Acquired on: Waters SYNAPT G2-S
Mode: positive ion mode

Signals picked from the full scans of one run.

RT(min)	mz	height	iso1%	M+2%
12.39	115.148	3.0e2	-	-
12.39	181.758	2.8e2	-	-
12.41	182.987	4.9e2	-	-
12.41	113.985	4.5e2	-	-
12.43	115.356	3.9e2	-	-
12.43	183.029	3.7e2	-	-
12.43	115.097	3.2e2	-	-
12.46	116.664	4.8e2	-	-
12.50	182.131	4.8e2	-	-
12.50	848.563	4.3e2	-	-
12.51	180.498	4.6e2	-	-
12.51	180.363	4.5e2	-	-
12.51	182.247	3.9e2	-	-
12.51	115.220	3.3e2	-	-
12.51	514.533	2.1e2	-	-
12.53	115.626	3.8e2	-	-
12.57	115.242	3.2e2	-	-
12.58	182.615	3.0e2	-	-
12.60	182.659	4.3e2	-	-
12.60	115.586	4.1e2	-	-
12.60	182.888	3.0e2	-	-
12.62	180.516	4.3e2	-	-
12.63	182.829	4.8e2	-	-
12.63	306.307	4.6e2	-	-
12.63	182.175	3.5e2	-	-
12.66	182.035	4.0e2	-	-
12.66	181.984	4.0e2	-	-
12.66	180.315	3.2e2	-	-
12.68	182.669	4.6e2	-	-
12.68	180.545	4.3e2	-	-
12.68	180.565	3.9e2	-	-
12.68	182.252	3.3e2	-	-
12.70	115.610	4.6e2	-	-
12.70	114.238	4.1e2	-	-
12.70	686.198	4.0e2	-	-
12.70	118.480	4.0e2	-	-
12.70	212.237	3.8e2	-	-
12.70	115.565	3.5e2	-	-
12.71	114.155	4.6e2	-	-
12.71	115.342	4.6e2	-	-
12.71	180.634	2.9e2	-	-
12.73	115.359	4.2e2	-	-
12.73	115.991	3.8e2	-	-
12.73	115.227	3.1e2	-	-
12.75	182.902	4.6e2	-	-
12.78	115.302	4.4e2	-	-
12.78	115.561	4.4e2	-	-
12.78	180.539	4.2e2	-	-
12.78	182.124	4.1e2	-	-
12.80	299.149	4.9e2	-	-
12.80	115.379	4.8e2	-	-
12.80	114.148	4.3e2	-	-
12.80	182.620	4.3e2	-	-
12.80	116.822	4.2e2	-	-
12.80	115.847	4.2e2	-	-
12.80	118.420	3.6e2	-	-
12.80	155.070	3.2e2	-	-
12.80	116.520	3.2e2	-	-
12.82	114.250	4.7e2	-	-
12.82	115.590	3.6e2	-	-
12.83	182.723	4.8e2	-	-
12.83	180.589	4.3e2	-	-
12.83	149.025	3.7e2	-	-
12.83	113.969	3.7e2	-	-
12.85	180.518	4.9e2	-	-
12.87	114.173	4.7e2	-	-
12.87	182.654	4.1e2	-	-
12.87	115.941	3.4e2	-	-
12.89	114.216	4.7e2	-	-
12.89	385.145	4.0e2	-	-
12.89	180.436	3.5e2	-	-
12.90	120.588	4.4e2	-	-
12.90	180.560	4.0e2	-	-
12.90	118.296	3.4e2	-	-
12.90	186.059	3.0e2	-	-
12.90	115.438	2.7e2	-	-
12.93	115.416	4.7e2	-	-
12.93	115.894	4.7e2	-	-
12.93	115.309	4.2e2	-	-
12.93	182.190	4.1e2	-	-
12.93	182.750	4.0e2	-	-
12.93	115.619	3.4e2	-	-
12.93	686.199	2.5e2	-	-
12.95	182.757	4.8e2	-	-
12.95	180.986	3.6e2	-	-
12.95	182.999	3.3e2	-	-
12.97	180.375	4.9e2	-	-
12.97	180.466	4.4e2	-	-
12.97	115.511	2.9e2	-	-
12.98	182.881	2.8e2	-	-
13.00	114.036	3.6e2	-	-
13.02	114.025	4.0e2	-	-
13.02	685.200	3.4e2	-	-
13.02	124.087	3.4e2	-	-
13.03	115.383	3.8e2	-	-
13.03	115.489	2.9e2	-	-
13.03	759.220	2.7e2	-	-
13.05	182.213	4.6e2	-	-
13.05	115.924	3.2e2	-	-
13.05	180.630	2.5e2	-	-
13.07	182.581	4.4e2	-	-
13.07	182.763	3.3e2	-	-
13.07	138.964	3.1e2	-	-
13.07	120.656	3.1e2	-	-
13.09	182.137	4.4e2	-	-
13.09	113.980	4.1e2	-	-
13.09	114.220	3.9e2	-	-
13.09	115.049	2.6e2	-	-
13.10	115.433	2.9e2	-	-
13.12	180.400	3.4e2	-	-
13.14	115.901	4.0e2	-	-
13.14	116.677	2.9e2	-	-
13.14	116.564	2.6e2	-	-
13.15	182.727	3.7e2	-	-
13.15	180.550	2.8e2	-	-
13.15	163.978	2.3e2	-	-
13.17	180.986	4.5e2	-	-
13.17	120.572	2.8e2	-	-
13.20	114.067	4.9e2	-	-
13.20	115.373	4.1e2	-	-
13.20	114.144	3.9e2	-	-
13.20	120.603	3.4e2	-	-
13.22	180.518	4.7e2	-	-
13.22	114.001	4.0e2	-	-
13.22	182.571	3.8e2	-	-
13.22	182.626	3.6e2	-	-
13.22	115.401	3.6e2	-	-
13.22	180.380	3.4e2	-	-
13.22	458.470	2.9e2	-	-
13.22	116.670	2.8e2	-	-
13.23	114.171	4.8e2	-	-
13.23	114.114	4.6e2	-	-
13.23	115.352	4.4e2	-	-
13.23	182.082	4.3e2	-	-
13.23	180.556	2.5e2	-	-
13.25	180.441	4.5e2	-	-
13.25	143.970	3.1e2	-	-
13.25	118.219	3.0e2	-	-
13.27	299.149	4.8e2	-	-
13.27	115.418	4.6e2	-	-
13.27	182.658	4.0e2	-	-
13.27	283.125	3.1e2	-	-
13.27	760.217	3.0e2	-	-
13.29	182.107	2.9e2	-	-
13.29	234.908	2.7e2	-	-
13.29	313.138	2.5e2	-	-
13.29	144.031	2.4e2	-	-
13.30	182.705	4.3e2	-	-
13.30	120.524	4.2e2	-	-
13.30	115.644	4.0e2	-	-
13.30	115.519	3.1e2	-	-
13.30	114.151	2.4e2	-	-
13.32	115.866	4.5e2	-	-
13.32	114.012	3.8e2	-	-
13.32	113.965	3.6e2	-	-
13.34	114.019	4.3e2	-	-
13.34	182.986	3.0e2	-	-
13.35	114.077	4.2e2	-	-
13.35	114.032	3.9e2	-	-
13.35	180.593	3.8e2	-	-
13.35	180.574	3.2e2	-	-
13.35	118.404	3.0e2	-	-
13.35	155.070	2.9e2	-	-
13.37	138.964	4.9e2	-	-
13.37	182.670	3.2e2	-	-
13.39	115.702	4.5e2	-	-
13.39	182.772	3.6e2	-	-
13.39	115.329	3.5e2	-	-
13.39	162.981	3.2e2	-	-
13.39	115.972	2.4e2	-	-
13.41	182.571	4.8e2	-	-
13.41	114.147	3.5e2	-	-
13.42	115.336	4.1e2	-	-
13.42	114.096	3.3e2	-	-
13.42	149.024	3.1e2	-	-
13.44	115.801	4.8e2	-	-
13.44	180.380	3.6e2	-	-
13.44	182.079	3.0e2	-	-
13.44	182.974	2.6e2	-	-
13.47	115.807	3.9e2	-	-
13.47	114.176	3.8e2	-	-
13.47	181.989	3.6e2	-	-
13.49	686.200	2.5e2	-	-
13.52	114.009	3.1e2	-	-
13.52	114.157	2.5e2	-	-
13.54	182.847	4.5e2	-	-
13.54	283.127	4.0e2	-	-
13.55	115.792	4.1e2	-	-
13.57	115.819	4.4e2	-	-
13.57	115.852	4.2e2	-	-
13.57	116.595	4.2e2	-	-
13.57	182.764	2.5e2	-	-
13.59	182.784	4.2e2	-	-
13.59	115.269	3.6e2	-	-
13.59	182.839	2.8e2	-	-
13.61	115.804	4.0e2	-	-
13.62	115.845	4.8e2	-	-
13.62	115.674	3.5e2	-	-
13.62	182.715	2.9e2	-	-
13.62	115.327	2.6e2	-	-
13.64	115.770	4.6e2	-	-
13.64	145.028	3.6e2	-	-
13.64	182.891	2.5e2	-	-
13.66	182.973	4.7e2	-	-
13.66	115.704	3.0e2	-	-
13.67	182.190	3.9e2	-	-
13.67	115.716	3.8e2	-	-
13.67	182.778	3.2e2	-	-
13.69	225.009	2.9e2	-	-
13.69	143.969	2.7e2	-	-
13.71	385.146	3.3e2	-	-
13.71	375.097	2.5e2	-	-
13.71	149.023	2.2e2	-	-
13.74	115.862	2.9e2	-	-
13.74	259.955	2.2e2	-	-
13.75	487.154	2.7e2	-	-
13.75	140.002	2.6e2	-	-
13.75	115.777	2.2e2	-	-
13.77	471.182	3.0e2	-	-
13.77	213.073	2.9e2	-	-
13.77	212.089	1.4e2	-	-
13.79	278.963	2.1e2	-	-
13.79	240.232	1.6e2	-	-
13.81	285.333	3.6e2	-	-
13.81	241.271	2.5e2	-	-
13.81	255.133	1.9e2	-	-
13.81	101.019	1.3e2	-	-
13.82	313.138	2.8e2	-	-
13.82	228.089	2.8e2	-	-
13.82	194.118	2.0e2	-	-
13.82	346.308	1.5e2	-	-
13.82	170.080	1.3e2	-	-
13.84	156.065	4.3e2	-	-
13.84	126.055	4.1e2	-	-
13.84	234.910	1.8e2	-	-
13.87	254.101	3.5e2	-	-
13.87	227.109	2.7e2	-	-
13.87	283.130	2.5e2	-	-
13.87	175.119	1.6e2	-	-
13.89	362.365	2.4e2	-	-
13.89	136.061	2.2e2	-	-
13.89	751.222	1.6e2	-	-
13.89	745.265	1.5e2	-	-
13.91	111.091	2.5e2	-	-
13.91	150.111	2.2e2	-	-
13.91	199.179	1.4e2	-	-
13.93	459.475	3.4e2	-	-
13.93	170.129	2.6e2	-	-
13.93	487.157	2.5e2	-	-
13.93	253.153	1.6e2	-	-
13.96	762.216	4.8e2	-	-
13.96	402.098	2.3e2	-	-
13.96	144.030	2.1e2	-	-
13.96	212.093	1.5e2	-	-
13.96	388.393	1.3e2	-	-
13.98	348.326	2.6e2	-	-
13.98	326.377	1.7e2	-	-
13.98	799.246	1.4e2	-	-
14.01	835.225	4.4e2	-	-
14.01	610.186	3.3e2	-	-
14.01	194.153	2.6e2	-	-
14.01	471.183	2.1e2	-	-
14.01	258.277	1.8e2	-	-
14.01	429.087	1.6e2	-	-
14.01	429.240	1.6e2	-	-
14.01	764.643	1.5e2	-	-
14.01	341.017	1.5e2	-	-
14.02	459.472	3.3e2	-	-
14.02	611.189	2.8e2	-	-
14.02	665.583	1.7e2	-	-
14.02	230.139	1.7e2	-	-
14.02	402.123	1.3e2	-	-
14.04	138.055	3.1e2	-	-
14.04	751.231	2.3e2	-	-
14.04	149.023	2.0e2	-	-
14.04	385.140	1.4e2	-	-
14.06	487.509	2.8e2	-	-
14.06	837.229	2.8e2	-	-
14.06	346.310	1.8e2	-	-
14.07	165.050	1.8e2	-	-
14.07	415.034	1.3e2	-	-
14.09	354.283	2.4e2	-	-
14.11	299.108	2.3e2	-	-
14.11	145.028	1.9e2	-	-
14.13	487.154	2.2e2	-	-
14.13	226.179	2.1e2	-	-
14.13	242.285	1.6e2	-	-
14.13	341.020	1.6e2	-	-
14.13	175.132	1.4e2	-	-
14.13	638.304	1.3e2	-	-
14.14	685.210	3.6e2	-	-
14.14	542.565	2.8e2	-	-
14.16	275.206	1.6e2	-	-
14.18	537.164	1.3e2	-	-
14.19	171.148	2.8e2	-	-
14.19	182.190	2.7e2	-	-
14.19	612.181	2.4e2	-	-
14.19	326.381	1.6e2	-	-
14.21	751.224	2.9e2	56	-
14.21	281.090	1.9e2	-	-
14.21	187.126	1.3e2	-	-
14.23	429.237	2.7e2	-	-
14.23	341.015	1.7e2	-	-
14.25	686.210	3.1e2	-	-
14.25	693.173	2.9e2	-	-
14.25	268.297	2.7e2	-	-
14.25	348.323	1.8e2	-	-
14.25	368.427	1.4e2	-	-
14.27	710.196	2.9e2	-	-
14.27	413.266	2.1e2	-	-
14.29	570.592	4.2e2	56	-
14.29	612.174	4.1e2	-	-
14.29	144.032	2.2e2	-	-
14.29	803.650	1.7e2	-	-
14.29	429.244	1.6e2	-	-
14.31	794.719	2.5e2	-	-
14.33	688.199	2.4e2	-	-
14.33	125.027	2.2e2	-	-
14.33	326.966	1.9e2	-	-
14.33	808.734	1.8e2	-	-
14.33	209.176	1.6e2	-	-
14.34	843.677	2.4e2	-	-
14.34	822.750	2.2e2	70	-
14.34	230.142	1.8e2	-	-
14.34	829.670	1.6e2	-	-
14.34	804.657	1.4e2	-	-
14.36	355.070	3.6e2	-	-
14.36	226.182	2.1e2	-	-
14.38	829.660	2.8e2	-	-
14.38	782.720	2.0e2	-	-
14.38	299.111	1.5e2	-	-
14.39	815.656	2.2e2	-	-
14.39	796.743	2.2e2	-	-
14.39	687.185	1.8e2	-	-
14.39	306.309	1.7e2	-	-
14.39	827.650	1.6e2	-	-
14.41	231.065	1.7e2	-	-
14.41	356.069	1.6e2	-	-
14.41	212.852	1.6e2	-	-
14.41	834.750	1.4e2	-	-
14.41	816.649	1.3e2	-	-
14.43	843.686	2.4e2	73	-
14.43	809.742	1.9e2	-	-
14.43	335.339	1.4e2	-	-
14.45	796.729	2.9e2	-	-
14.45	824.761	2.8e2	-	-
14.45	820.737	2.2e2	-	-
14.45	846.695	1.3e2	-	-
14.46	762.217	3.2e2	46	-
14.46	831.676	2.4e2	56	-
14.46	836.768	2.3e2	-	-
14.46	808.743	1.5e2	-	-
14.48	848.768	2.8e2	-	-
14.48	817.663	2.1e2	-	-
14.48	487.498	1.4e2	-	-
14.50	156.066	2.6e2	-	-
14.50	570.597	2.5e2	-	-
14.50	811.753	1.5e2	-	-
14.51	613.180	2.7e2	-	-
14.51	845.694	2.6e2	-	-
14.51	552.633	2.2e2	-	-
14.51	375.214	2.0e2	-	-
14.51	551.504	1.6e2	-	-
14.51	835.755	1.4e2	-	-
14.54	241.272	2.8e2	-	-
14.54	824.771	2.6e2	54	-
14.54	175.132	2.6e2	-	-
14.54	522.595	2.5e2	-	-
14.54	526.430	1.9e2	-	-
14.54	797.740	1.7e2	-	-
14.54	298.148	1.7e2	-	-
14.54	836.761	1.4e2	-	-
14.54	230.139	1.3e2	-	-
14.56	515.529	3.7e2	-	-
14.56	226.179	2.9e2	-	-
14.56	843.695	1.7e2	-	-
14.56	823.750	1.6e2	-	-
14.58	536.155	2.9e2	-	-
14.58	731.133	2.3e2	-	-
14.58	242.282	1.6e2	-	-
14.58	846.704	1.3e2	-	-
14.59	423.196	1.7e2	-	-
14.61	538.159	1.9e2	-	-
14.61	666.583	1.6e2	-	-
14.61	668.626	1.3e2	-	-
14.63	171.149	4.1e2	-	-
14.63	258.279	2.6e2	-	-
14.63	335.341	1.7e2	-	-
14.65	281.051	3.5e2	-	-
14.65	832.226	3.4e2	-	-
14.65	752.235	2.4e2	-	-
14.65	271.165	1.7e2	-	-
14.65	125.071	1.4e2	-	-
14.66	688.202	2.5e2	-	-
14.66	779.152	1.3e2	-	-
14.68	613.176	2.2e2	-	-
14.70	762.216	3.4e2	-	-
14.70	835.248	3.1e2	-	-
14.70	341.018	1.7e2	-	-
14.71	694.180	1.6e2	-	-
